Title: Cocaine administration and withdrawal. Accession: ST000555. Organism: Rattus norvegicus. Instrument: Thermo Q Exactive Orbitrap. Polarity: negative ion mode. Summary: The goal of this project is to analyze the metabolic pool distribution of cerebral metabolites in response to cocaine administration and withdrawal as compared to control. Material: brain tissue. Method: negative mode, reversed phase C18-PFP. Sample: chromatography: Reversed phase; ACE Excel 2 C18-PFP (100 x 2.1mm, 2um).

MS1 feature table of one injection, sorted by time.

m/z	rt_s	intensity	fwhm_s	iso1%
448.5	333	5.6e3	7	-
979.3	334	1.8e4	3	78
861.4	334	1.7e4	7	-
938.1	334	1.4e4	4	79
439.2	334	1.2e4	2	-
884.3	334	1.2e4	2	-
953.2	334	1.1e4	5	-
668.8	334	8.1e3	5	-
705.7	334	8.0e3	3	-
679.6	334	7.1e3	3	-
754.6	334	5.8e3	4	-
901.3	334	3.0e4	21	-
975.4	334	1.3e4	2	-
144.9	334	8.8e3	5	-
854.6	334	8.7e3	3	-
390.4	334	7.9e3	4	-
613.4	334	7.6e3	2	-
684.6	334	6.8e3	6	-
751.5	334	6.1e3	8	-
805.9	334	5.7e3	2	-
347.4	335	3.5e4	6	-
650.6	335	3.3e4	3	-
850.5	335	2.9e4	12	86
959.3	335	2.7e4	3	-
430.7	335	2.5e4	2	-
433.4	335	2.5e4	3	-
634.3	335	2.3e4	4	-
666.9	335	2.2e4	3	-
659.6	335	2.1e4	5	-
395.4	335	2.0e4	2	-
682.9	335	1.9e4	2	-
793.4	335	1.7e4	3	-
772.6	335	1.6e4	2	-
742.5	335	1.5e4	2	-
325.4	335	1.5e4	4	-
908.3	335	1.5e4	3	-
970.8	335	1.5e4	2	-
702.9	335	1.4e4	8	-
625.1	335	1.4e4	2	-
699.6	335	1.4e4	11	-
